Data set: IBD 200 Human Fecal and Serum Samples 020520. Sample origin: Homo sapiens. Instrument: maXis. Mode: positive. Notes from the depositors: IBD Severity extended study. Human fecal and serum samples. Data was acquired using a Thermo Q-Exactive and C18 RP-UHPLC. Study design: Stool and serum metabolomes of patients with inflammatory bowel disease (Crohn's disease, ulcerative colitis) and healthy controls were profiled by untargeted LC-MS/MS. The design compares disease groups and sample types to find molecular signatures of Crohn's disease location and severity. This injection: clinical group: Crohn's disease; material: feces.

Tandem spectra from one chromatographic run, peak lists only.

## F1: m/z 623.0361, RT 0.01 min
msms = [(331.954,6),(351.959,5),(393.970,15),(413.977,8),(415.974,12),(455.989,14),(457.986,5),(475.994,20),(477.989,33),(540.007,92),(541.009,12),(558.017,26),(559.024,4),(623.032,100)]

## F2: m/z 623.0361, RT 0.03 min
msms = [(291.938,4),(331.952,6),(351.960,7),(393.971,17),(413.977,9),(415.974,10),(455.986,15),(475.993,18),(477.990,31),(478.990,5),(540.007,82),(541.008,8),(558.018,28),(623.032,100)]

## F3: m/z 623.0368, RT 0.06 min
msms = [(289.943,4),(331.952,7),(351.959,7),(393.972,15),(413.978,10),(415.974,12),(455.986,16),(457.987,6),(475.995,15),(477.990,35),(540.006,93),(541.008,11),(558.017,31),(623.032,100)]

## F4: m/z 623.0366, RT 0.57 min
msms = [(331.954,8),(351.960,5),(393.971,16),(413.977,10),(415.972,12),(455.988,16),(475.993,15),(477.989,29),(540.007,90),(541.008,13),(558.016,31),(559.016,4),(623.031,100)]

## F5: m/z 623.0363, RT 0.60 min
msms = [(289.943,5),(331.952,6),(351.961,5),(393.971,15),(413.976,9),(415.973,10),(455.987,15),(457.986,4),(475.993,17),(477.991,34),(540.006,89),(541.011,11),(558.017,25),(623.031,100)]

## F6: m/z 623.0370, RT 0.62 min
msms = [(331.955,7),(351.962,5),(393.971,17),(413.977,10),(415.972,12),(455.987,14),(457.986,4),(475.993,16),(477.990,36),(478.986,5),(540.006,86),(541.008,8),(558.017,30),(623.031,100)]

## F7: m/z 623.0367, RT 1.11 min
msms = [(289.944,6),(331.955,11),(351.961,6),(393.971,20),(413.979,12),(415.974,13),(455.987,13),(475.995,15),(477.989,36),(478.992,5),(540.006,98),(541.012,10),(558.018,33),(623.032,100)]

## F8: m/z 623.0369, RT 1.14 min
msms = [(289.943,6),(331.954,7),(351.963,7),(393.971,13),(413.977,8),(415.971,9),(455.990,15),(457.984,5),(475.994,16),(477.990,29),(540.006,85),(541.008,10),(558.016,26),(623.032,100)]

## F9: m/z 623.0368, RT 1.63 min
msms = [(331.955,5),(351.962,6),(393.970,11),(413.977,11),(415.974,10),(455.987,16),(457.986,5),(475.993,16),(477.989,29),(478.991,4),(540.006,86),(541.010,10),(558.016,26),(623.033,100)]

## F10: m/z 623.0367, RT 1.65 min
msms = [(331.954,7),(351.959,5),(393.969,19),(395.969,4),(413.978,11),(415.973,12),(455.989,14),(457.985,4),(475.993,18),(477.991,29),(540.007,87),(541.010,7),(558.019,24),(623.031,100)]

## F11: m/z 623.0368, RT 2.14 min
msms = [(289.945,5),(331.953,6),(351.961,6),(352.945,4),(393.972,16),(413.978,12),(415.973,8),(455.988,12),(475.990,14),(477.989,35),(540.007,92),(541.009,9),(558.016,28),(623.032,100)]

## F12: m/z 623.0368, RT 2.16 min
msms = [(289.946,5),(331.954,8),(351.958,7),(393.973,15),(413.976,11),(415.973,10),(455.987,16),(457.986,5),(475.993,16),(477.990,30),(540.006,95),(541.010,10),(558.018,35),(623.032,100)]

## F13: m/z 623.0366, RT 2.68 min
msms = [(331.954,8),(351.962,5),(393.969,14),(395.967,4),(413.978,13),(415.972,9),(455.987,15),(457.982,5),(475.991,15),(477.988,28),(540.006,79),(541.010,10),(558.016,25),(623.032,100)]

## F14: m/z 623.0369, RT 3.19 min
msms = [(289.943,5),(331.956,6),(393.970,16),(413.976,13),(415.974,10),(455.988,17),(457.981,7),(475.994,18),(477.989,39),(478.989,5),(540.007,86),(541.011,12),(558.016,31),(623.032,100)]

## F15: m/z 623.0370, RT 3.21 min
msms = [(331.955,6),(351.960,6),(393.970,13),(395.968,5),(413.978,9),(415.972,10),(455.987,13),(457.985,7),(475.993,15),(477.989,28),(540.007,85),(541.009,11),(558.019,23),(623.031,100)]

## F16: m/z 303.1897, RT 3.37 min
msms = [(83.061,7),(84.080,7),(86.096,71),(93.044,10),(109.063,15),(110.071,100),(111.074,8),(120.082,9),(136.085,8),(143.119,40),(180.102,7),(234.185,9),(239.170,21),(248.175,7)]

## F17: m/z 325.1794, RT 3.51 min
msms = [(83.086,8),(91.054,7),(120.082,4),(122.062,11),(126.090,7),(136.076,83),(137.080,8),(164.071,100),(165.072,6),(182.082,7)]

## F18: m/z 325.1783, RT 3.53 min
msms = [(83.087,5),(97.065,3),(108.045,4),(122.059,7),(124.077,8),(126.090,4),(136.076,100),(137.079,11),(140.071,3),(164.071,92),(165.072,8),(166.075,4),(182.082,15)]

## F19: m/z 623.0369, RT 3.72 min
msms = [(289.942,4),(331.954,7),(351.960,5),(393.972,16),(413.978,10),(415.974,11),(455.988,15),(475.997,18),(477.990,31),(478.990,4),(540.007,89),(541.010,11),(558.017,28),(623.032,100)]

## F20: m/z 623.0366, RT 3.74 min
msms = [(289.943,5),(331.954,7),(351.961,7),(353.955,8),(393.973,17),(413.977,7),(415.974,13),(455.987,13),(475.993,18),(477.989,32),(540.005,84),(541.008,9),(558.016,31),(623.031,100)]

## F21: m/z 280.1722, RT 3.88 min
msms = [(115.055,7),(153.071,7),(191.085,30),(192.088,6),(202.079,5),(203.086,10),(204.092,11),(205.101,12),(215.086,100),(216.093,96),(217.096,11),(228.094,6),(229.102,10),(231.117,17)]

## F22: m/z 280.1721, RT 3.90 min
msms = [(115.054,7),(153.070,9),(178.077,7),(190.080,4),(191.086,27),(202.077,10),(203.085,12),(204.092,8),(205.101,15),(215.086,100),(216.092,81),(217.096,12),(229.102,10),(231.117,17)]

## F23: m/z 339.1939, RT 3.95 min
msms = [(83.085,5),(122.058,4),(136.075,78),(137.079,11),(152.071,4),(164.071,100),(165.075,4),(182.082,11),(216.088,3)]

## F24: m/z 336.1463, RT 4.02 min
msms = [(83.084,5),(91.055,6),(108.079,5),(136.076,100),(137.082,8),(164.070,85),(182.079,14),(194.916,4),(250.083,4)]

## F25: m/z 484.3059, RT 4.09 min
msms = [(83.061,8),(110.071,76),(112.087,11),(156.076,32),(157.084,8),(157.106,8),(180.102,17),(345.146,8),(420.282,22),(438.295,38),(439.296,23),(466.291,21),(481.275,8),(484.301,100)]

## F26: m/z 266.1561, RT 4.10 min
msms = [(91.054,11),(115.053,11),(124.086,7),(152.065,8),(153.068,16),(176.121,6),(203.085,5),(207.081,9),(215.086,100),(216.093,83),(217.096,15),(227.084,5),(229.103,16),(231.115,8)]

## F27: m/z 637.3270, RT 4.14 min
msms = [(180.101,3),(343.166,41),(344.173,100),(345.178,22),(346.179,5),(469.257,18),(470.262,5),(471.260,3),(510.221,5),(512.239,22),(513.250,4),(637.321,46)]

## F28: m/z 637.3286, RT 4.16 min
msms = [(343.166,32),(344.173,100),(345.176,26),(468.251,4),(469.257,23),(470.261,6),(512.241,14),(513.244,5),(637.324,40)]

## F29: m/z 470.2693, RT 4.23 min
msms = [(83.086,13),(110.070,17),(126.092,6),(156.076,38),(166.087,21),(178.083,4),(180.103,8),(285.160,8),(303.170,6),(344.178,14),(345.182,100),(346.185,27),(422.304,7),(468.308,28)]

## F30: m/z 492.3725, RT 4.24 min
msms = [(86.096,7),(123.042,6),(124.999,6),(128.070,23),(156.106,8),(168.104,8),(170.092,7),(180.102,10),(181.105,7),(184.074,37),(206.080,7),(360.155,7),(474.357,100),(475.356,41)]

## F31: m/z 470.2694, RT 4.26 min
msms = [(110.071,14),(126.091,10),(166.085,16),(178.084,4),(180.102,10),(194.083,6),(272.153,4),(285.162,12),(344.174,11),(345.182,100),(346.188,26),(422.299,4),(468.304,6),(470.266,28)]

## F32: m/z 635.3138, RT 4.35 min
msms = [(70.067,6),(120.082,7),(180.102,16),(229.157,23),(301.150,6),(338.125,7),(343.126,21),(343.164,6),(344.172,7),(510.221,100),(510.305,6),(511.227,40),(512.227,17),(635.305,24)]

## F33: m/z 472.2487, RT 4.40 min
msms = [(124.076,7),(168.064,9),(168.100,3),(180.102,100),(181.106,12),(303.171,14),(304.176,6),(347.158,19),(348.160,5),(423.298,4)]

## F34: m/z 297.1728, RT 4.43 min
msms = [(83.086,77),(122.097,14),(124.076,14),(126.093,65),(152.072,19),(160.076,17),(166.087,58),(167.089,18),(180.101,18),(225.136,26),(271.144,25),(272.155,33),(285.159,100),(286.161,27)]

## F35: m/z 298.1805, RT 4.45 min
msms = [(83.086,67),(84.090,14),(108.081,12),(124.076,22),(126.091,100),(127.091,11),(134.097,12),(152.073,24),(166.086,52),(178.085,19),(180.101,23),(225.138,12),(272.151,23),(285.161,39)]

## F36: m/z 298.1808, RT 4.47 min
msms = [(83.085,100),(84.088,23),(124.079,29),(125.083,15),(126.091,60),(152.069,12),(166.086,45),(178.087,17),(180.102,16),(211.133,11),(213.138,13),(271.142,15),(272.157,15),(285.159,64)]

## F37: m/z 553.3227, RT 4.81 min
msms = [(126.090,5),(180.103,3),(299.176,4),(300.184,12),(301.186,15),(311.146,3),(424.261,6),(425.269,17),(426.269,14),(427.275,5),(521.805,4),(550.347,100),(551.346,27),(553.318,7)]

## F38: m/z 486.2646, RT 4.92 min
msms = [(135.081,9),(159.118,9),(161.098,10),(161.134,24),(255.212,42),(273.221,67),(361.177,19),(383.293,38),(384.302,12),(412.319,36),(430.332,100),(431.337,17),(472.342,16),(486.261,20)]

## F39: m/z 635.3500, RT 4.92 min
msms = [(148.073,3),(180.104,6),(202.083,29),(203.089,5),(204.063,9),(327.119,4),(327.168,10),(328.166,5),(329.148,5),(331.165,100),(332.168,13),(635.341,9)]

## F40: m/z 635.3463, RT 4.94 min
msms = [(180.102,9),(202.082,14),(204.061,10),(206.075,8),(323.184,5),(327.166,24),(328.148,6),(331.162,100),(332.165,27),(375.209,5),(635.339,11)]

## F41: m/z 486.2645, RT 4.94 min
msms = [(161.133,14),(164.107,10),(209.077,11),(255.214,15),(273.221,63),(345.148,13),(346.147,10),(359.161,11),(361.175,18),(383.293,25),(412.323,40),(430.329,100),(472.340,13),(486.261,23)]

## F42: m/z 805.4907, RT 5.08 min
msms = [(148.114,3),(180.102,51),(181.106,4),(192.105,4),(209.129,25),(293.185,7),(305.186,54),(306.190,12),(388.226,4),(501.306,30),(502.310,10),(513.307,100),(514.311,31),(515.313,6)]

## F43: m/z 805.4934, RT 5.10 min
msms = [(148.112,13),(165.138,5),(180.102,55),(181.104,5),(209.129,37),(293.185,5),(305.185,61),(306.187,10),(388.223,7),(501.307,32),(502.312,14),(513.307,100),(514.311,28),(515.312,7)]

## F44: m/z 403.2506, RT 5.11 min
msms = [(126.091,7),(148.113,23),(150.094,4),(165.140,4),(168.102,47),(169.107,9),(180.103,100),(181.105,11),(275.175,4),(293.186,10),(343.201,15),(388.225,36),(389.225,5),(401.275,5)]

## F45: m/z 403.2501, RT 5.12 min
msms = [(83.085,6),(108.081,6),(126.090,10),(139.078,5),(148.112,19),(168.103,34),(180.102,100),(181.105,14),(275.175,5),(293.189,10),(343.207,10),(388.221,50),(389.226,9),(401.277,6)]

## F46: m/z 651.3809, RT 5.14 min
msms = [(150.091,14),(275.176,11),(343.170,13),(383.196,17),(401.205,32),(402.208,12),(466.269,19),(490.270,15),(508.280,27),(509.281,12),(524.275,18),(526.291,100),(527.296,35),(651.375,56)]

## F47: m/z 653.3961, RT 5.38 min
msms = [(126.091,5),(176.114,4),(180.099,5),(192.069,5),(194.115,5),(202.089,5),(205.084,5),(234.119,5),(236.129,100),(237.131,11),(238.135,5),(361.210,32),(362.211,6),(595.348,6)]

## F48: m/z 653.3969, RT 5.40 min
msms = [(168.099,8),(236.128,100),(237.133,17),(303.175,4),(351.179,5),(361.210,41),(362.214,18),(512.543,4)]

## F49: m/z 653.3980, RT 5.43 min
msms = [(126.095,4),(168.104,5),(176.106,4),(194.118,4),(197.074,4),(236.129,100),(237.130,18),(361.214,37),(362.218,8),(595.350,4)]

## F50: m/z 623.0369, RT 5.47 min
msms = [(331.956,7),(351.962,6),(393.972,17),(413.981,8),(415.970,14),(455.987,18),(457.981,5),(475.996,18),(477.988,31),(478.984,6),(540.006,99),(541.011,11),(558.018,31),(623.033,100)]

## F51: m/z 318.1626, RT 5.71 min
msms = [(109.105,7),(121.089,5),(134.030,7),(162.089,6),(180.101,100),(181.105,26),(206.049,31),(224.060,17),(242.070,26)]

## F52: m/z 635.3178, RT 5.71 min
msms = [(242.072,8),(331.132,37),(332.137,13),(349.145,81),(350.148,9),(361.147,18),(367.154,100),(368.158,15),(385.148,12),(403.159,10),(456.216,38),(466.234,8),(510.228,38),(511.225,20)]

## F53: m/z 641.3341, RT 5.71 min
msms = [(202.082,10),(224.067,86),(315.168,17),(337.150,100),(338.153,27),(349.148,23),(350.151,9),(355.158,7),(496.231,8),(514.282,7),(621.315,13),(623.338,6),(639.290,6),(641.329,60)]

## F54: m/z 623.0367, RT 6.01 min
msms = [(331.956,8),(351.961,6),(393.970,19),(413.974,14),(415.971,12),(455.988,16),(457.988,7),(475.993,25),(477.988,34),(478.987,5),(540.006,100),(541.008,12),(558.016,27),(623.032,98)]

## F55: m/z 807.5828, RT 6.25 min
msms = [(415.282,100),(416.285,29),(433.293,14)]

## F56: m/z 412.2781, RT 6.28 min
msms = [(107.087,9),(119.088,11),(135.115,11),(149.135,12),(215.178,15),(221.156,11),(243.210,11),(357.281,100),(358.287,14),(410.223,12)]

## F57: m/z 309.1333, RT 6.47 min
msms = [(69.071,11),(83.084,6),(84.083,5),(112.075,13),(131.049,22),(141.069,59),(159.045,5),(161.057,18),(163.076,5),(169.065,100),(197.059,23),(199.078,27),(227.070,54),(251.128,8)]

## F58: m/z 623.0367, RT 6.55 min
msms = [(287.947,5),(291.938,4),(331.954,7),(351.960,5),(393.976,12),(413.977,7),(415.974,9),(455.988,12),(475.994,13),(477.989,32),(540.005,80),(541.006,12),(558.017,25),(623.031,100)]

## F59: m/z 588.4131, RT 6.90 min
msms = [(123.044,12),(193.086,7),(207.100,6),(341.226,6),(547.595,6),(560.415,12),(588.408,100)]

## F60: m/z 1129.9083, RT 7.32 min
msms = [(341.284,11),(359.295,100),(360.299,31),(699.568,4),(717.577,4),(735.588,6),(736.591,3),(753.607,7),(754.605,5)]
